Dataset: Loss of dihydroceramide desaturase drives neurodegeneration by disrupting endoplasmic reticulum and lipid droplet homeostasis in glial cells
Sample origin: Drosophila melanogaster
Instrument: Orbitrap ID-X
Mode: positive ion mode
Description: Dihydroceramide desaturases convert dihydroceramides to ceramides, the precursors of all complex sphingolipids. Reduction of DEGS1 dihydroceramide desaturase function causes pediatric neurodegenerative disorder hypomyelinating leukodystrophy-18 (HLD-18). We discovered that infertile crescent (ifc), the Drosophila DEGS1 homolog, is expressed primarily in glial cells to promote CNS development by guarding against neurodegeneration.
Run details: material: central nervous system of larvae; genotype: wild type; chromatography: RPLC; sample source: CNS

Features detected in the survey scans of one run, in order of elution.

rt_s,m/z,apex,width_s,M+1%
222,400.321,4.5e4,4,-
224,484.400,2.8e5,5,33
224,418.353,2.6e5,7,25
224,355.284,2.1e5,7,-
224,421.235,1.2e5,5,21
224,414.321,6.9e4,6,21
225,478.293,9.3e4,5,26
226,586.453,7.4e4,12,-
226,524.298,4.7e4,6,30
226,227.128,2.3e5,5,14
226,810.686,1.4e5,2,-
226,339.253,4.4e4,4,-
226,330.337,8.0e4,7,21
227,640.895,2.8e5,9,-
227,426.358,2.1e5,6,26
227,412.342,1.5e5,5,24
227,427.265,8.3e4,8,74
227,361.235,8.0e4,5,27
227,382.295,5.9e4,5,-
227,1280.782,4.9e4,10,42
228,531.408,4.9e4,2,-
229,1279.778,6.5e4,9,-
231,542.426,1.0e5,10,31
231,363.220,4.9e4,6,22
232,694.780,7.2e4,3,-
235,603.793,1.9e5,8,12
235,810.686,1.8e5,2,-
235,498.400,1.3e5,11,32
235,757.775,1.3e5,18,-
235,779.757,1.2e5,8,-
235,427.829,1.0e5,4,-
235,422.873,7.8e4,2,-
235,273.955,7.7e4,2,-
235,408.893,7.2e4,3,-
235,423.857,6.5e4,2,-
235,271.917,5.9e4,2,-
235,446.873,5.9e4,5,-
235,625.775,5.7e4,17,32
235,801.739,5.6e4,17,-
235,406.855,5.5e4,2,-
235,579.815,5.4e4,2,-
235,832.668,4.9e4,2,-
235,526.431,4.7e4,13,42
235,795.722,4.7e4,2,-
236,482.405,6.6e4,14,-
236,465.904,1.1e5,4,-
237,405.847,1.9e5,4,-
237,810.686,1.3e5,2,-
238,354.337,1.4e5,5,21
238,454.374,1.3e5,13,27
238,418.353,1.0e5,5,21
238,595.318,7.1e4,6,-
238,417.405,6.2e4,4,27
238,355.284,5.5e4,6,24
239,372.347,1.7e5,5,23
243,438.379,1.2e5,13,27
243,810.557,4.4e4,7,48
243,410.348,8.8e4,11,24
243,708.489,4.6e4,3,-
243,531.408,4.5e4,3,-
246,766.531,6.6e4,7,47
247,394.353,1.3e5,12,-
249,418.353,2.7e5,5,25
249,355.284,1.6e5,5,21
249,722.505,9.3e4,7,37
254,678.479,1.5e5,6,37
254,531.408,5.1e4,2,30
258,634.453,1.5e5,7,36
259,496.340,2.2e5,5,27
262,850.543,5.4e4,6,-
263,590.426,1.5e5,7,34
264,621.333,4.5e4,6,29
268,546.400,1.3e5,7,30
268,574.431,4.4e4,6,31
273,502.374,1.1e5,6,35
273,530.405,6.5e4,6,51
277,480.309,1.2e5,5,25
277,452.395,6.1e4,32,28
277,486.379,5.6e4,9,35
277,556.442,5.6e4,27,32
277,458.348,4.3e4,11,-
281,512.416,6.4e4,29,34
281,225.207,6.2e4,18,-
283,522.356,1.1e5,6,30
285,468.390,7.0e4,33,-
292,478.356,5.8e4,5,33
292,377.236,2.5e5,5,18
292,464.340,9.9e4,5,27
292,424.363,5.8e4,31,24
292,422.294,4.5e4,5,23
295,602.351,1.3e5,7,36
295,644.398,1.2e5,6,46
295,574.320,4.6e4,7,-
298,480.309,2.4e5,5,27
298,360.363,1.0e5,8,31
298,408.368,6.4e4,32,-
305,570.458,8.4e4,24,32
306,614.484,6.7e4,27,43
309,475.297,1.8e5,6,26
309,520.355,1.3e5,6,31
